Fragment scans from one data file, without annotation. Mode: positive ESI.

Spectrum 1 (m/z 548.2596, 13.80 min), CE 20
m/z|Abundance
79.900|39
101.872|20
125.028|22
160.132|41
236.732|41
373.059|86
440.788|50
468.706|41
534.989|45
548.261|999

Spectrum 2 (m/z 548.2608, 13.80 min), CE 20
m/z|Abundance
139.122|27
178.227|43
189.812|27
195.879|28
248.808|27
468.697|26
473.844|26
493.113|31
501.947|28
548.261|999

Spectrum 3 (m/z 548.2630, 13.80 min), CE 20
m/z|Abundance
88.976|36
170.092|73
178.225|107
181.135|36
283.110|36
304.202|40
336.057|37
373.059|77
538.710|37
548.261|999

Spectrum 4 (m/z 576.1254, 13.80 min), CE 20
m/z|Abundance
400.094|999
400.124|43
484.032|31
576.126|665

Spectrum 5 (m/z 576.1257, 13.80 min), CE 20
m/z|Abundance
90.881|36
117.085|38
190.222|36
204.960|36
281.342|37
298.963|36
336.856|36
363.307|36
400.094|999
576.125|772

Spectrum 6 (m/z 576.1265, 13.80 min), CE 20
m/z|Abundance
178.227|77
283.239|30
400.094|999
400.142|45
576.126|675

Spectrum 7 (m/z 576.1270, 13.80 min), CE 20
m/z|Abundance
146.022|32
307.930|32
330.963|33
359.376|32
400.094|999
456.158|32
492.353|34
502.917|33
542.623|35
576.126|755

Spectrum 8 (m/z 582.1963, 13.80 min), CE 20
m/z|Abundance
406.131|31
406.164|999
406.195|34
582.196|406

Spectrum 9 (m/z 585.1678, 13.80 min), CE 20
m/z|Abundance
209.128|124
330.148|91
384.192|999

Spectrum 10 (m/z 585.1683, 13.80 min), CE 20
m/z|Abundance
209.129|113
330.148|73
384.192|999

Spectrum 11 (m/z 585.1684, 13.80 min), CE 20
m/z|Abundance
209.129|107
330.148|100
384.192|999
409.114|35

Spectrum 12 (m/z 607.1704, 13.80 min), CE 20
m/z|Abundance
213.124|510
296.197|132
367.271|82
395.266|401
441.122|169
459.133|999
477.142|180
501.143|505
579.176|450
607.169|312

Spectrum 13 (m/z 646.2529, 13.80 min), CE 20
m/z|Abundance
122.027|112
178.227|110
223.245|37
313.180|160
337.788|37
345.277|47
363.164|40
434.200|191
452.210|999
646.249|45

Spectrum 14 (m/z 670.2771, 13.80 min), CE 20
m/z|Abundance
114.066|999
178.227|32
432.134|208
557.217|35

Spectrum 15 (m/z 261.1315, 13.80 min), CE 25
m/z|Abundance
57.903|210
84.960|999
102.971|180
116.053|441
178.089|243
178.228|752
199.063|149
205.240|239
244.118|266

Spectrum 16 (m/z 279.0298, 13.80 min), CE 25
m/z|Abundance
98.976|220
116.986|187
149.024|999
177.018|195
193.018|336
211.028|199
218.997|277
233.070|222
237.007|507
255.018|196

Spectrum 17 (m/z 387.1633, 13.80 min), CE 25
m/z|Abundance
193.122|33
193.134|100
211.131|999
387.163|166

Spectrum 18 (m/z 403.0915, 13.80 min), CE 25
m/z|Abundance
129.018|64
209.108|94
209.154|80
245.070|303
263.081|999
286.097|55
287.081|167
315.076|94
361.081|60
362.042|61

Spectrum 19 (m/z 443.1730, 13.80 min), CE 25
m/z|Abundance
267.073|86
267.090|173
267.106|91
267.120|186
267.157|134
269.189|101
285.101|454
309.185|149
327.195|100
443.173|999

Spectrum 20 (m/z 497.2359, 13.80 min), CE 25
m/z|Abundance
59.078|21
220.986|22
264.213|20
284.940|19
474.026|13
497.235|999

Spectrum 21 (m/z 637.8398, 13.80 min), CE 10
m/z|Abundance
114.115|36
133.061|70
246.145|91
278.869|38
290.013|36
345.214|52
541.306|35
571.815|59
572.313|51
637.839|999

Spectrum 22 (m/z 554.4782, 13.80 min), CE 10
m/z|Abundance
119.842|44
182.814|44
240.964|80
268.917|77
315.075|81
319.313|71
434.215|63
460.352|72
495.823|55
554.479|999

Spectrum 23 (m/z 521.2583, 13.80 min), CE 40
m/z|Abundance
51.954|12
59.908|11
104.043|11
134.944|12
145.047|11
178.228|22
261.079|10
274.090|12
452.982|12
521.258|999

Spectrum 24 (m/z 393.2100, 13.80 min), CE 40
m/z|Abundance
91.054|13
93.070|14
101.989|12
120.080|20
135.117|13
189.080|25
217.081|25
248.139|25
259.082|23
393.209|999

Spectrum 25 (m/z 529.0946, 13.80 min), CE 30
m/z|Abundance
114.066|32
178.229|39
276.042|999

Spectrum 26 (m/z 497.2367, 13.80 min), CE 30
m/z|Abundance
80.956|14
168.887|14
238.844|16
260.098|14
282.858|15
312.145|13
316.122|15
394.954|14
457.378|13
497.235|999

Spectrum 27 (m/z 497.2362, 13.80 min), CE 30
m/z|Abundance
178.228|24
282.317|17
293.274|21
321.168|26
349.351|17
379.318|19
387.249|17
405.753|19
451.181|17
497.236|999

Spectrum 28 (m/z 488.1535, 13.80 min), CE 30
m/z|Abundance
312.121|999
408.101|32
488.153|34

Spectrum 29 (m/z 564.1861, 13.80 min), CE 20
m/z|Abundance
388.154|999
564.186|248

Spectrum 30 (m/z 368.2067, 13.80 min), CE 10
m/z|Abundance
193.049|16
334.092|11
345.990|13
368.207|999

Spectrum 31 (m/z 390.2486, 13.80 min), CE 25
m/z|Abundance
60.080|105
85.028|83
147.116|102
165.127|69
193.122|189
211.132|80
229.143|138
267.159|127
271.154|74
390.249|999

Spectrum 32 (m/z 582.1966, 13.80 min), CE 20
m/z|Abundance
406.164|999
582.196|384

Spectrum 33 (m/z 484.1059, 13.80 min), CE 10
m/z|Abundance
176.082|19
404.149|30
484.105|999

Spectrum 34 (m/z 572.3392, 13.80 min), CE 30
m/z|Abundance
114.066|999

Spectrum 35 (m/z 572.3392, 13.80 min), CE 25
m/z|Abundance
114.066|999

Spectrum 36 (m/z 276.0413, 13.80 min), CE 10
m/z|Abundance
211.977|10
234.993|155
235.028|6
235.998|12
253.003|19
253.038|23
253.998|12
271.048|6
276.041|999

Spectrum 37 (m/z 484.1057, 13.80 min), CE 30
m/z|Abundance
148.051|45
176.082|999
205.108|118
294.100|31
372.122|37
404.148|107
484.105|35

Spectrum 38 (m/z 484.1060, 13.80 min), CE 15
m/z|Abundance
176.082|141
387.146|5
404.149|132
484.106|999

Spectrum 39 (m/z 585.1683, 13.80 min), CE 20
m/z|Abundance
209.129|94
330.149|111
384.192|999

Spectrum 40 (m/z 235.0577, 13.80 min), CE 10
m/z|Abundance
103.039|6
194.023|5
194.996|8
217.122|6
235.058|999

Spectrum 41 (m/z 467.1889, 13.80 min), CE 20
m/z|Abundance
291.120|5
467.189|999

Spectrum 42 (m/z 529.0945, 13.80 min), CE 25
m/z|Abundance
276.042|999

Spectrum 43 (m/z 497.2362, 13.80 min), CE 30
m/z|Abundance
277.096|8
321.167|5
497.236|999

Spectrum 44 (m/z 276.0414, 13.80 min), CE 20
m/z|Abundance
130.065|37
167.987|97
210.993|41
211.076|68
211.977|513
229.987|111
234.992|215
236.000|32
253.038|60
276.041|999

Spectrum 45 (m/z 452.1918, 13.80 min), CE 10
m/z|Abundance
276.160|10
452.192|999

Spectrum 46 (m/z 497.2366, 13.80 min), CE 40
m/z|Abundance
163.028|57
189.044|128
207.054|162
233.070|490
251.080|112
259.085|86
277.096|289
303.112|67
321.123|72
497.236|999

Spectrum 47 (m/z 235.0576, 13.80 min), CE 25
m/z|Abundance
57.069|91
95.085|121
103.039|175
123.080|178
148.112|111
179.107|172
189.007|89
189.043|113
207.054|93
235.058|999

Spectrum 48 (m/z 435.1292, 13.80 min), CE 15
m/z|Abundance
163.133|19
259.058|24
259.097|591
317.196|25
435.129|999

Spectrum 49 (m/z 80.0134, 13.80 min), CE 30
m/z|Abundance
53.039|99
56.002|31
56.965|999
61.040|130
68.008|108
74.976|34
75.936|42
77.013|262

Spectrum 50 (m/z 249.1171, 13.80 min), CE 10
m/z|Abundance
208.014|8
226.019|33
227.104|6
231.102|14
231.138|7
249.117|999

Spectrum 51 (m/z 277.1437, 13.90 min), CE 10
m/z|Abundance
178.226|139
231.138|150
235.985|89
236.023|69
236.060|50
251.143|41
259.096|65
259.131|196
259.145|194
277.142|999

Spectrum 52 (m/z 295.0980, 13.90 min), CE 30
m/z|Abundance
84.960|77
144.981|107
162.991|128
173.133|67
178.225|102
209.049|149
215.105|430
216.891|83
227.059|94
232.107|999

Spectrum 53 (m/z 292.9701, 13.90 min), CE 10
m/z|Abundance
213.013|757
214.016|30
250.972|110
251.977|27
252.020|35
252.969|33
265.036|40
268.983|58
270.029|44
292.970|999

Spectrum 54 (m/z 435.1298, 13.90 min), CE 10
m/z|Abundance
72.077|14
105.967|13
191.053|13
200.133|15
259.096|107
262.019|14
317.197|34
381.955|15
417.190|14
435.130|999

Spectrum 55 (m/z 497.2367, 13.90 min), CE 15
m/z|Abundance
497.236|999

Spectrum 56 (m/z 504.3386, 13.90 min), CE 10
m/z|Abundance
65.002|26
80.004|25
150.866|26
174.210|30
307.155|27
327.819|29
420.078|25
452.846|25
459.280|191
504.339|999

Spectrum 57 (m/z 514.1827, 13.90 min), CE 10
m/z|Abundance
71.034|20
83.965|18
305.241|19
338.151|169
343.681|22
347.131|19
349.315|19
353.154|20
465.973|22
514.183|999

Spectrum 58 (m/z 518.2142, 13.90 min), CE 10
m/z|Abundance
193.841|12
228.902|13
269.003|13
301.927|13
331.040|12
333.696|15
379.660|13
399.462|13
443.738|14
518.214|999

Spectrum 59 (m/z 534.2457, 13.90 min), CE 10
m/z|Abundance
130.152|19
249.142|17
260.870|17
261.112|25
352.656|18
376.923|18
424.127|22
508.193|18
515.408|19
534.245|999

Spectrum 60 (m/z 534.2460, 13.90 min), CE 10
m/z|Abundance
182.885|30
199.938|30
279.098|33
348.789|31
374.926|30
388.700|27
420.205|32
489.266|31
516.063|29
534.246|999

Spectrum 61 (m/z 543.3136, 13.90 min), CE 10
m/z|Abundance
177.055|18
195.232|17
298.728|15
306.031|14
380.044|16
459.281|24
483.281|22
497.226|62
500.307|89
543.313|999

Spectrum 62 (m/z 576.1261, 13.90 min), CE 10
m/z|Abundance
191.951|27
230.236|25
247.211|23
300.336|29
400.093|47
422.085|29
451.917|25
474.288|16
475.927|19
576.125|999

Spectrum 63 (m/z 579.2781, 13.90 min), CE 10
m/z|Abundance
115.145|35
178.227|122
259.302|39
264.273|37
317.304|36
331.129|35
381.368|35
460.221|93
479.887|40
579.279|999

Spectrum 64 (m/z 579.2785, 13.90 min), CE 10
m/z|Abundance
66.882|20
76.999|18
156.076|22
178.227|24
231.886|16
261.211|21
454.009|18
460.220|109
538.116|19
579.279|999

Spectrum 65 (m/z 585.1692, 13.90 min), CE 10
m/z|Abundance
203.143|51
330.148|167
384.192|999
384.220|74
408.103|52
464.147|62
505.211|249
510.400|51
544.169|48
585.166|95

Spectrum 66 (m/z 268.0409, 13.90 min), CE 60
m/z|Abundance
51.940|70
56.965|264
84.960|79
116.966|318
139.982|84
141.998|135
178.227|156
188.895|245
198.024|999
206.906|90

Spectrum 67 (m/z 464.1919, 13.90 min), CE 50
m/z|Abundance
153.070|46
181.065|129
213.091|999

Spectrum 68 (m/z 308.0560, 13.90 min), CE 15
m/z|Abundance
178.230|87
220.067|80
248.024|167
264.065|94
266.034|999
282.077|94
284.045|717
285.101|159
290.103|62
308.056|551

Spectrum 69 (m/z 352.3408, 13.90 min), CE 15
m/z|Abundance
75.026|49
91.058|39
93.037|81
135.044|59
176.017|46
190.086|38
261.124|38
311.314|83
329.324|999
352.340|605

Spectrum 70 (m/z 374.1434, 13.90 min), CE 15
m/z|Abundance
58.973|33
114.065|35
122.027|51
180.102|67
181.086|61
198.110|999
249.044|32
249.134|31
356.188|39
374.142|927

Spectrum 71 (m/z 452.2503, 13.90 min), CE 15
m/z|Abundance
208.112|31
275.150|39
276.158|56
303.145|113
317.195|44
331.129|139
434.239|999
435.350|38
452.249|294

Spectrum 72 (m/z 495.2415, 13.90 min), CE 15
m/z|Abundance
183.051|14
193.781|14
201.967|14
274.022|21
312.102|14
319.116|19
319.166|17
333.061|18
490.700|15
495.241|999

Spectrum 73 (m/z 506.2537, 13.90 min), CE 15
m/z|Abundance
67.086|48
170.986|45
309.202|57
326.310|60
335.890|56
367.436|55
432.418|58
434.004|58
463.750|60
506.253|999

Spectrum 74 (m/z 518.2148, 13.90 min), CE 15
m/z|Abundance
160.186|14
178.225|20
191.098|12
282.155|13
294.808|12
324.171|60
342.182|15
382.676|12
461.763|12
518.214|999

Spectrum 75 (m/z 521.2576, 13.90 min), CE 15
m/z|Abundance
169.864|30
171.928|30
230.774|32
245.073|31
409.891|31
437.029|30
446.907|31
511.844|29
515.082|31
521.258|999

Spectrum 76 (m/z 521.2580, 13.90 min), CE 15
m/z|Abundance
59.053|42
63.968|44
119.874|39
133.118|45
250.943|38
265.862|44
387.862|42
426.835|40
449.398|43
521.258|999

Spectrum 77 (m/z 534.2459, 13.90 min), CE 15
m/z|Abundance
117.923|29
174.079|25
178.227|112
188.032|33
272.718|26
283.709|29
308.893|28
463.363|31
473.471|30
534.245|999

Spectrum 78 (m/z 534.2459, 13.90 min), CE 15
m/z|Abundance
64.016|43
97.869|45
151.833|38
186.781|48
191.893|37
245.781|42
246.756|44
337.231|44
387.179|43
534.245|999

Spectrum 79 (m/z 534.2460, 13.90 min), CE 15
m/z|Abundance
58.956|17
71.917|16
253.062|16
261.112|54
329.057|17
341.069|22
358.131|17
419.021|16
443.828|16
534.245|999

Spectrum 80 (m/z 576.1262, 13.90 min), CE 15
m/z|Abundance
163.021|38
199.040|39
277.926|38
299.967|41
315.706|35
399.722|37
400.094|262
441.209|39
492.121|37
576.125|999

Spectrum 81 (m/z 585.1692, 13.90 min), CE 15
m/z|Abundance
209.129|41
330.148|178
384.191|999
505.211|35

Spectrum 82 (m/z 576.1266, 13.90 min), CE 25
m/z|Abundance
400.094|999
576.125|169

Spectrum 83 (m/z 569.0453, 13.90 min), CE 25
m/z|Abundance
64.966|46
254.093|175
304.050|54
334.051|51
336.097|47
337.103|451
368.068|999
448.025|297
489.089|488
506.759|46

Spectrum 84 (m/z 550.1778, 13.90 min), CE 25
m/z|Abundance
62.940|49
122.027|65
141.018|79
159.805|47
181.086|999
235.904|50
321.099|50
335.827|52
514.015|53
524.698|56

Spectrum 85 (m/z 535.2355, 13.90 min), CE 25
m/z|Abundance
74.926|41
197.931|42
233.802|40
296.129|42
324.855|40
326.803|41
356.431|40
414.213|46
451.044|41
535.236|999

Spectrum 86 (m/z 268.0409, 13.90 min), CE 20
m/z|Abundance
198.024|71
216.891|73
222.148|65
223.019|64
226.019|154
226.875|67
240.046|999
244.886|194
245.070|142
250.191|149

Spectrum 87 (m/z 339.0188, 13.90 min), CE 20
m/z|Abundance
226.007|55
229.987|147
244.018|154
272.013|556
273.016|53
295.029|55
316.003|999
317.006|119
334.013|291
339.019|141

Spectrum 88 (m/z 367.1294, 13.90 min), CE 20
m/z|Abundance
191.070|54
191.105|57
263.107|599
281.118|999
282.078|255
299.128|120
321.122|68
323.140|124
325.108|161
367.133|82

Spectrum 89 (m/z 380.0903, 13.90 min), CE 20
m/z|Abundance
204.056|176
204.102|158
260.083|363
264.077|752
276.078|311
304.073|223
318.089|152
320.067|177
378.074|512
380.089|999

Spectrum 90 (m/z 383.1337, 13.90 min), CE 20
m/z|Abundance
199.021|41
207.100|999
383.133|137

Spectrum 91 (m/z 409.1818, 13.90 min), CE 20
m/z|Abundance
114.140|15
133.086|16
228.137|15
233.079|87
233.116|57
233.128|25
233.164|25
255.289|16
324.061|16
409.183|999

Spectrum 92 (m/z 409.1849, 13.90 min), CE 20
m/z|Abundance
60.907|11
155.107|9
178.225|11
233.116|11
235.076|10
236.280|10
240.952|11
278.324|10
330.065|15
409.189|999

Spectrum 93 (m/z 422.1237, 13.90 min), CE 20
m/z|Abundance
248.902|51
264.041|103
319.096|202
355.117|143
363.087|189
363.123|63
381.096|999
399.110|392
400.107|54
417.116|53

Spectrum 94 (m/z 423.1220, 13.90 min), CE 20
m/z|Abundance
247.131|90
251.900|141
269.910|92
320.095|113
345.113|140
363.123|153
364.083|794
382.097|401
400.105|999
423.121|140

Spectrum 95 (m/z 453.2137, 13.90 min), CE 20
m/z|Abundance
84.928|16
107.954|15
164.994|17
216.000|15
259.145|126
277.106|22
277.141|48
277.155|222
292.711|16
453.210|999

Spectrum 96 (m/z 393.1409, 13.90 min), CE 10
m/z|Abundance
393.141|999
393.209|113

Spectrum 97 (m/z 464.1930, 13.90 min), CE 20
m/z|Abundance
213.091|303
389.124|999
464.196|44

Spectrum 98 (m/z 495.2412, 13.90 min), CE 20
m/z|Abundance
61.000|17
89.121|17
139.929|17
178.215|34
208.219|17
319.116|21
319.164|31
342.728|18
379.716|17
495.241|999

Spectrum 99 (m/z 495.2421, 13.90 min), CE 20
m/z|Abundance
99.131|22
150.942|23
178.214|44
319.152|26
343.353|23
365.005|24
412.052|26
439.356|23
459.741|25
495.242|999

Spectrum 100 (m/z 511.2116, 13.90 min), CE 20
m/z|Abundance
153.096|19
175.111|20
242.913|20
274.906|21
335.148|40
358.169|19
447.476|20
485.165|19
492.238|23
511.213|999

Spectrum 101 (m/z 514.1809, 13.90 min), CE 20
m/z|Abundance
338.150|999
514.182|172

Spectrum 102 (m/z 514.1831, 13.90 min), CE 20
m/z|Abundance
178.226|60
338.151|999
514.184|211

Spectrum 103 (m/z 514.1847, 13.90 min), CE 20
m/z|Abundance
338.151|999
514.183|230

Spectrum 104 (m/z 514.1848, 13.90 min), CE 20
m/z|Abundance
178.226|32
338.150|999
514.182|123

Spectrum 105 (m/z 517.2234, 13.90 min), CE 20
m/z|Abundance
162.145|11
174.986|12
189.836|11
225.024|11
228.932|10
239.858|12
309.097|11
341.172|12
428.177|12
517.223|999

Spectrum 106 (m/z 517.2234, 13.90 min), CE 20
m/z|Abundance
106.996|15
112.900|13
193.245|15
212.803|13
233.236|15
237.004|14
304.374|14
393.213|14
513.119|18
517.224|999

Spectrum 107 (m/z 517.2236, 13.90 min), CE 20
m/z|Abundance
66.941|10
195.924|10
305.013|10
335.074|11
341.101|17
341.149|14
477.047|10
494.551|11
501.512|10
517.223|999

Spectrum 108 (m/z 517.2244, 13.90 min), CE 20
m/z|Abundance
120.865|12
170.942|13
199.037|12
208.213|13
220.934|15
322.029|16
324.390|12
334.349|13
354.046|13
517.224|999

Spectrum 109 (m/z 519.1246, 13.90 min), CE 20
m/z|Abundance
131.049|243
178.228|163
200.070|95
223.021|114
241.031|999
299.061|321
348.123|92
398.106|565
400.121|122
519.126|490

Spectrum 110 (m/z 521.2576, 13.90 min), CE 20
m/z|Abundance
66.893|48
174.852|38
178.229|55
203.075|38
235.784|38
345.194|50
366.392|39
473.060|39
512.893|38
521.258|999

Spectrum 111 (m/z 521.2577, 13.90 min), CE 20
m/z|Abundance
143.830|31
241.298|31
280.818|32
282.879|36
283.870|34
299.063|34
345.137|31
380.300|32
383.417|37
521.258|999

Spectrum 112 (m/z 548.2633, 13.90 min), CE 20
m/z|Abundance
170.092|27
226.753|26
317.052|26
372.147|50
373.060|25
426.448|26
450.057|27
492.696|25
522.610|25
548.260|999

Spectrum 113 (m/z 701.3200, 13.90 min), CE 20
m/z|Abundance
178.211|35
196.199|33
253.957|35
324.691|31
336.254|38
412.086|32
510.975|31
525.288|999
666.184|35
701.320|226

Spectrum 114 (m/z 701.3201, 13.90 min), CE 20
m/z|Abundance
178.228|69
525.288|999
701.320|202

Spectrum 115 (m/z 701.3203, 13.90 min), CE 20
m/z|Abundance
525.289|999
701.321|200

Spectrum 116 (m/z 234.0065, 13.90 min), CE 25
m/z|Abundance
84.960|48
180.980|31
195.909|41
210.952|33
210.969|99
210.990|999
229.001|53
234.007|30

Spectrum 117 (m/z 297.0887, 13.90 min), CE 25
m/z|Abundance
138.053|30
200.036|536
209.012|26
209.133|21
232.928|38
246.887|30
251.180|44
265.086|36
269.093|23
297.088|999

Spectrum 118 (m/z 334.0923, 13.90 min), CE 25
m/z|Abundance
85.027|112
130.064|999
131.033|42
131.067|46
141.017|78
170.059|69
176.070|77
213.013|580
270.076|34
292.970|36

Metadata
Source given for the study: Homo sapiens
Study: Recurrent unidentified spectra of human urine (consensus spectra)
